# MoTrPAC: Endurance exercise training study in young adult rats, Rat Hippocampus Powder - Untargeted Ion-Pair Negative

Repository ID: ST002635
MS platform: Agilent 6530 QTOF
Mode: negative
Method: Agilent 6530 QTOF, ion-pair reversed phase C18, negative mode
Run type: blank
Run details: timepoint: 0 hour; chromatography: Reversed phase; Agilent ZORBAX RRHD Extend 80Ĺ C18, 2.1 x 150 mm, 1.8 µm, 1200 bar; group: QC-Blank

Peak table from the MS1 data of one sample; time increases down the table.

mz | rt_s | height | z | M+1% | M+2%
601.943 | 442 | 1.1e3 | - | - | -
784.915 | 442 | 9.8e2 | - | - | -
594.931 | 442 | 7.3e2 | - | - | -
888.941 | 442 | 7.0e2 | - | - | -
564.980 | 443 | 1.9e3 | - | - | -
592.946 | 443 | 1.3e3 | - | - | -
534.928 | 443 | 1.2e3 | - | - | -
507.002 | 443 | 1.1e3 | - | - | -
709.930 | 443 | 8.7e2 | - | - | -
646.965 | 444 | 1.9e3 | - | - | -
644.983 | 444 | 1.5e3 | - | - | -
620.917 | 444 | 9.5e2 | - | - | -
410.989 | 444 | 9.0e2 | - | - | -
720.891 | 444 | 8.4e2 | - | - | -
500.952 | 444 | 7.9e2 | - | - | -
431.051 | 444 | 7.1e2 | - | - | -
792.996 | 445 | 1.7e3 | - | - | -
700.933 | 445 | 1.5e3 | - | - | -
701.922 | 445 | 1.0e3 | - | - | -
751.004 | 445 | 9.8e2 | - | - | -
550.965 | 445 | 8.5e2 | - | - | -
614.932 | 445 | 7.0e2 | - | - | -
255.233 | 446 | 1.4e3 | - | - | -
526.960 | 446 | 1.1e3 | - | - | -
708.941 | 446 | 1.0e3 | - | - | -
565.965 | 446 | 9.6e2 | - | - | -
358.965 | 446 | 7.0e2 | - | - | -
720.973 | 447 | 1.2e3 | - | - | -
550.888 | 447 | 9.9e2 | - | - | -
374.928 | 447 | 9.6e2 | - | - | -
486.971 | 447 | 9.3e2 | - | - | -
684.943 | 447 | 7.8e2 | - | - | -
425.032 | 447 | 7.7e2 | - | - | -
215.921 | 448 | 1.2e3 | - | - | -
580.929 | 448 | 9.7e2 | - | - | -
667.947 | 448 | 8.1e2 | - | - | -
690.967 | 448 | 7.7e2 | - | - | -
707.953 | 448 | 6.8e2 | - | - | -
525.948 | 449 | 1.4e3 | - | - | -
751.007 | 449 | 9.8e2 | - | - | -
